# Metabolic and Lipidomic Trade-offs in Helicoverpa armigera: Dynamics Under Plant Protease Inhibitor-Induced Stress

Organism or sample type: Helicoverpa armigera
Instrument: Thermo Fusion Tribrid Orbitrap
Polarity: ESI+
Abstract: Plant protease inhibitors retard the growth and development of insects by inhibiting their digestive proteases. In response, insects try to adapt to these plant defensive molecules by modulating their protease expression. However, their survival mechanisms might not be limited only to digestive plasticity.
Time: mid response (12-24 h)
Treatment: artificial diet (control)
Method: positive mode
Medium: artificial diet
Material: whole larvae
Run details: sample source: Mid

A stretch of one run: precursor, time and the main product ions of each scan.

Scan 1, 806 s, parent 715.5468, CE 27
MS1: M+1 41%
INTENSE (> 50 %)	647.554
FAINT (≤ 15 %)	90.976

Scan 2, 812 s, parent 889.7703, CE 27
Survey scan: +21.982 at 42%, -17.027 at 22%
INTENSE (> 50 %)	576.503 592.498 616.497
MODERATE (15–50 %)	81.069 95.085 279.230 280.233 575.499 591.494 615.494
FAINT (≤ 15 %)	83.085 93.069 97.101 99.080 109.101 121.101 123.116 135.116 137.132 147.116 149.132 163.147 165.126 181.158 243.209 244.212 261.219 262.223 263.235 574.487 589.478 590.482 598.487 602.517 617.508 618.512

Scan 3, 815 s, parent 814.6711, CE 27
INTENSE (> 50 %)	184.072
FAINT (≤ 15 %)	86.096 197.080

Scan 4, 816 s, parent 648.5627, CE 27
INTENSE (> 50 %)	648.554
MODERATE (15–50 %)	442.292
FAINT (≤ 15 %)	147.115 189.162 291.112 347.175 348.178 385.226 386.230 441.289 592.396

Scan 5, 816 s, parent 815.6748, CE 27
INTENSE (> 50 %)	184.072
FAINT (≤ 15 %)	86.096 185.076 197.080 198.083 815.668

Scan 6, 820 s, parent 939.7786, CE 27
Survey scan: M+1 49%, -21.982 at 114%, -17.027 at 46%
INTENSE (> 50 %)	337.232 657.502
MODERATE (15–50 %)	335.217 655.486
FAINT (≤ 15 %)	91.933 97.101 139.890 158.067 159.820 193.934 218.987 240.012 245.195 328.372 342.186 405.754 605.543 641.507 653.535 878.616

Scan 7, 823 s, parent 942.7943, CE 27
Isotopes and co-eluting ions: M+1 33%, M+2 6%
INTENSE (> 50 %)	599.500 645.540
MODERATE (15–50 %)	81.069 95.085 109.100 123.116 337.232 603.530 617.510 629.551 657.504 658.506 660.522
FAINT (≤ 15 %)	96.946 118.110 179.141 215.178 277.214 300.803 552.038 575.277 643.527 806.564

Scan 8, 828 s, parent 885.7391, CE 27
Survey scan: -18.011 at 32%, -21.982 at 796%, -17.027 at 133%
INTENSE (> 50 %)	600.503
MODERATE (15–50 %)	337.271 599.500 602.520 817.605
FAINT (≤ 15 %)	78.954 81.069 82.073 93.069 95.085 97.101 107.085 109.100 121.100 123.116 123.879 133.101 135.116 137.132 147.116 149.132 161.131 169.050 222.087 263.236 264.238 291.837 297.210 319.262 338.274 407.357 570.457 588.466 598.486 601.514 885.734

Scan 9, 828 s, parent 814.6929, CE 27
INTENSE (> 50 %)	184.072 197.080
MODERATE (15–50 %)	95.085 198.083
FAINT (≤ 15 %)	81.070 82.073 93.070 96.088 107.085 109.101 110.104 119.085 121.101 122.104 123.116 124.120 133.100 135.116 136.119 137.132 147.116 149.132 150.135 151.075 161.131 163.147 175.147 177.163 181.085 189.163 199.084 231.100 237.111 517.422 519.438 597.483

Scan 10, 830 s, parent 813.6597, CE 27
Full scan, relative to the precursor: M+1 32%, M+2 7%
INTENSE (> 50 %)	197.080
MODERATE (15–50 %)	95.085 198.083
FAINT (≤ 15 %)	81.070 93.070 105.069 107.085 109.101 110.104 119.085 121.101 123.116 133.101 135.116 137.132 147.116 149.132 150.135 151.075 159.116 161.132 163.147 169.085 173.132 175.147 177.163 181.085 189.163 203.178 217.194 219.100 221.116 223.095 231.100 235.095 237.111

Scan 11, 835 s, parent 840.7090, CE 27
INTENSE (> 50 %)	184.072 543.437 599.499
MODERATE (15–50 %)	81.069 95.085 109.101 121.101 197.080 337.271 524.473 525.475 545.453 597.484 601.515
FAINT (≤ 15 %)	93.069 97.101 107.085 119.085 123.116 133.100 135.116 147.116 149.132 161.131 163.147 189.163 205.157 261.219 263.235 549.480 551.501 566.483 567.486 571.468 577.508 595.515

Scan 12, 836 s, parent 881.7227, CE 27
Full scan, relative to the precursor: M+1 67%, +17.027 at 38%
INTENSE (> 50 %)	881.714
FAINT (≤ 15 %)	81.069 95.085 97.101 97.967 97.971 109.100 111.000 121.100 123.116 135.116 155.801 221.947 225.877 319.222 321.238 406.203 406.333 455.324 464.353 563.501 575.020 583.467 584.472 585.484 586.487 597.486 598.490 599.459 601.476 606.679 613.478 625.473 639.491 641.508 773.014

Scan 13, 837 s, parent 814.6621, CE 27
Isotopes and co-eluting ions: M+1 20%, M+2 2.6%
INTENSE (> 50 %)	184.072 197.080
MODERATE (15–50 %)	95.085 109.101 198.083
FAINT (≤ 15 %)	81.069 93.069 96.088 105.069 107.085 110.104 119.085 121.100 122.104 123.116 124.119 133.100 135.116 136.119 137.132 147.116 149.132 150.135 151.074 161.131 163.147 164.151 175.147 177.163 181.085 189.162 199.084 231.100 237.111 238.114 517.422

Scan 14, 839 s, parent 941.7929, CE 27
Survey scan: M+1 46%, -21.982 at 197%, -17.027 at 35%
INTENSE (> 50 %)	81.069 95.085 109.101 121.100 135.116 337.233 406.180 406.218 501.878 600.502 628.533 630.552 644.531 657.493 662.280
MODERATE (15–50 %)	113.867 126.858 149.131 269.059 272.947 406.140 425.829 492.384 663.755

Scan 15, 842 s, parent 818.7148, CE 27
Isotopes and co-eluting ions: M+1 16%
INTENSE (> 50 %)	184.072 520.441 521.444 601.506
MODERATE (15–50 %)	95.085 109.101 185.076 519.437 600.503
FAINT (≤ 15 %)	81.069 82.073 83.085 90.955 93.069 96.088 97.101 107.085 110.104 121.100 123.116 135.116 137.132 149.132 163.147 183.173 184.176 186.077 257.210 263.235 264.238 547.463 548.471 549.475 572.472 573.475 599.501

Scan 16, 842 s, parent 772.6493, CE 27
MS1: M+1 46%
INTENSE (> 50 %)	143.015
MODERATE (15–50 %)	115.021 184.072
FAINT (≤ 15 %)	89.005 161.026 413.306

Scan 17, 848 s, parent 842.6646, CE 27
INTENSE (> 50 %)	184.072 545.453
MODERATE (15–50 %)	95.085 547.469 597.484 599.500
FAINT (≤ 15 %)	81.070 83.085 86.096 93.069 97.101 107.085 109.101 119.085 121.101 123.116 133.100 135.116 137.132 147.116 149.132 161.132 163.147 175.147 191.178 209.189 211.204 245.225 261.220 263.235 317.245 319.261 337.272 571.469 573.485 601.516

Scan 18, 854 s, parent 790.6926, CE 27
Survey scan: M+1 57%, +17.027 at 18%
INTENSE (> 50 %)	184.072
MODERATE (15–50 %)	493.422
FAINT (≤ 15 %)	81.069 86.096 95.085 97.101 109.101 121.100 123.116 135.116 185.076 311.256 491.406 495.438 517.421 519.437 533.453 545.453 547.468 573.484 575.499 577.515 601.516 605.544

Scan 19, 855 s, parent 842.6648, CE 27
INTENSE (> 50 %)	184.072 545.453
MODERATE (15–50 %)	547.469 599.500
FAINT (≤ 15 %)	81.070 83.085 86.096 93.069 95.085 97.101 107.085 109.101 121.101 123.116 133.100 135.116 137.132 147.116 149.132 161.131 163.147 175.147 191.178 245.225 261.220 263.235 319.261 337.272 543.436 571.469 573.485 597.484 601.516

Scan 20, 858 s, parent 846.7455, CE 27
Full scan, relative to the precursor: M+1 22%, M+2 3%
INTENSE (> 50 %)	548.472 549.476 601.507
MODERATE (15–50 %)	95.085 547.469 600.503
FAINT (≤ 15 %)	81.070 82.073 83.085 93.069 96.088 97.101 107.085 109.101 110.104 111.116 121.101 123.116 124.120 133.101 135.116 137.132 147.116 149.132 161.132 163.147 175.147 211.204 212.208 245.225 246.228 263.236 264.239 285.241 286.244 599.500

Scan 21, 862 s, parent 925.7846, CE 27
INTENSE (> 50 %)	319.223 321.238 641.503 642.512 643.517
MODERATE (15–50 %)	102.862 108.984 142.826 197.792 217.039 320.227 322.241 368.765 384.205 390.408 417.766 586.023 600.503

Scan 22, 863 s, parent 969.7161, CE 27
INTENSE (> 50 %)	901.720
MODERATE (15–50 %)	621.481
FAINT (≤ 15 %)	599.499

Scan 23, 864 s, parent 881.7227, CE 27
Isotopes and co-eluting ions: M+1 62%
INTENSE (> 50 %)	197.079
MODERATE (15–50 %)	95.085 109.101 198.083
FAINT (≤ 15 %)	81.070 83.085 93.069 96.088 97.100 107.085 119.085 121.100 123.116 133.100 135.116 137.132 147.116 149.132 151.074 161.132 163.147 169.085 175.147 177.163 181.085 189.162 203.178 223.095 231.100 237.111 565.516 566.519 576.504 590.519 594.513 608.530

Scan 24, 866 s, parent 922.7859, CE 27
INTENSE (> 50 %)	625.514
MODERATE (15–50 %)	81.069 95.085 109.101 121.101 263.236 597.484 599.499 603.529 605.546 607.550 620.529 621.532 627.530
FAINT (≤ 15 %)	79.054 83.085 93.069 97.100 107.085 123.116 133.101 135.116 147.116 149.131 163.147 175.147 261.220 319.223 337.271 602.517 604.528 606.547 608.558 622.542 623.545 640.496

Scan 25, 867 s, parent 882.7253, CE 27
INTENSE (> 50 %)	585.484 599.500
MODERATE (15–50 %)	81.070 95.085 197.080 337.271
FAINT (≤ 15 %)	83.085 91.054 93.069 97.100 107.085 109.101 111.116 119.085 121.101 123.116 133.101 135.116 137.131 147.116 148.838 149.132 151.147 153.126 161.131 163.147 175.147 177.162 198.083 245.225 249.220 263.235 319.261 567.523 587.499 597.484

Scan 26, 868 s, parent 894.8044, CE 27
INTENSE (> 50 %)	597.484
MODERATE (15–50 %)	81.069 95.085 579.523 599.500
FAINT (≤ 15 %)	83.085 93.069 97.101 105.069 107.085 109.101 119.085 121.100 123.116 133.100 135.116 137.132 147.116 149.132 161.132 163.147 175.147 243.209 245.225 261.219 263.235 317.245 337.271 577.512 578.519 593.506 594.514 595.517 603.523 620.529 621.533

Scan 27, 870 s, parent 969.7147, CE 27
INTENSE (> 50 %)	901.720
MODERATE (15–50 %)	621.481
FAINT (≤ 15 %)	599.500

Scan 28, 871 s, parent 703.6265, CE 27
INTENSE (> 50 %)	143.015 145.011
MODERATE (15–50 %)	91.001 115.021 117.016 144.019 146.014
FAINT (≤ 15 %)	89.005 90.008 116.024 118.020 161.026 162.029 163.022 414.309 415.307 416.305

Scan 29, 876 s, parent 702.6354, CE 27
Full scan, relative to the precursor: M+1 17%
INTENSE (> 50 %)	143.015 145.011
MODERATE (15–50 %)	89.005 115.021 117.016 144.019
FAINT (≤ 15 %)	90.008 91.001 116.024 161.026 162.029 163.022 414.309 415.306

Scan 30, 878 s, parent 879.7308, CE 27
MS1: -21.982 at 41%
INTENSE (> 50 %)	879.726
FAINT (≤ 15 %)	81.069 95.085 109.100 149.132 224.899 264.237 304.230 353.797 364.153 407.188 575.499 576.502 577.506 597.479 598.485 599.489 600.507 601.507 621.479 622.483 623.488 686.538 689.716

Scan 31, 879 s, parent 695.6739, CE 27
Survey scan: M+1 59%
INTENSE (> 50 %)	695.670
MODERATE (15–50 %)	255.230 467.462
FAINT (≤ 15 %)	148.828 148.837 148.848 148.860 148.870 218.170 253.774 256.233 279.933 283.261 284.264 311.293 312.296 410.397 411.400 438.428 439.431 466.459 485.471 495.495 505.457 546.098

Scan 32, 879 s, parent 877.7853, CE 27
INTENSE (> 50 %)	575.500 597.482 621.481
MODERATE (15–50 %)	599.499
FAINT (≤ 15 %)	81.069 95.085 109.101 123.116 239.235 263.235 303.227 576.503 577.507 578.510 579.512 580.515 595.464 601.511 602.509 603.514 604.516 623.497

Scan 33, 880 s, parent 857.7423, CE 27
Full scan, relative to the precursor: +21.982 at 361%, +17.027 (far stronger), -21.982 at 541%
INTENSE (> 50 %)	560.474 599.499 600.503
MODERATE (15–50 %)	81.069 95.085 109.101 123.116 184.073 205.194 337.273 338.276 559.466 561.485 601.514 857.754
FAINT (≤ 15 %)	79.005 79.054 107.085 135.116 154.110 163.147 200.013 205.150 212.897 263.235 339.288 383.163 532.119 539.185 672.751 710.823

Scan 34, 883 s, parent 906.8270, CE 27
INTENSE (> 50 %)	591.531 601.511 602.515 603.526 619.524 623.491 624.497 625.505 626.507
MODERATE (15–50 %)	81.069 93.069 95.085 97.101 109.101 137.131 198.120 207.039 245.225 263.234 266.793 273.129 406.322 406.429 406.458 435.968 604.525 607.524 815.344

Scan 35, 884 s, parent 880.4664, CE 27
INTENSE (> 50 %)	197.079
MODERATE (15–50 %)	81.069 97.858 149.131 208.779 287.184 577.505 598.486 599.492 600.490 623.489
FAINT (≤ 15 %)	75.059 94.061 97.861 149.960 201.021 541.356

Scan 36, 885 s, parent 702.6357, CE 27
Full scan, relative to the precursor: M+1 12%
INTENSE (> 50 %)	143.015 145.011
MODERATE (15–50 %)	89.005 115.021 144.019
FAINT (≤ 15 %)	90.008 91.001 116.024 117.016 161.026 162.029 163.022 413.305 414.309 415.307

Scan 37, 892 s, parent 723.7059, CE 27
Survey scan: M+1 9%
INTENSE (> 50 %)	723.701
MODERATE (15–50 %)	255.230 283.261
FAINT (≤ 15 %)	256.233 284.265 311.293 312.296 439.431 466.459 467.462 485.474 494.490 495.493 513.505

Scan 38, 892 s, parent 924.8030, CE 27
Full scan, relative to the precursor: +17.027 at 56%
INTENSE (> 50 %)	599.501 627.531
MODERATE (15–50 %)	81.070 95.085
FAINT (≤ 15 %)	83.085 93.069 94.065 97.101 105.069 107.085 109.101 119.085 121.100 123.116 133.100 135.116 149.131 161.132 163.147 175.147 245.225 263.235 291.266 337.271 353.304 380.774 406.498 472.387 564.669 597.484 601.514 605.545 609.570 625.514 629.546 894.388

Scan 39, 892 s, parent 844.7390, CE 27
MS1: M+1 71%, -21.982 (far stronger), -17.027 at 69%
INTENSE (> 50 %)	184.072 547.469
MODERATE (15–50 %)	599.500
FAINT (≤ 15 %)	81.069 85.101 86.096 95.085 97.100 109.101 121.100 123.116 133.100 135.116 137.132 147.116 161.132 163.147 175.147 211.204 245.225 261.220 263.235 285.240 319.260 406.686 545.451 571.469 575.502 592.208 601.514

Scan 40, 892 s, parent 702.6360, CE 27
INTENSE (> 50 %)	143.015 145.011
MODERATE (15–50 %)	89.005 115.021 117.016 144.019
FAINT (≤ 15 %)	89.059 90.008 91.001 116.024 133.085 161.026 163.021 414.309 415.306
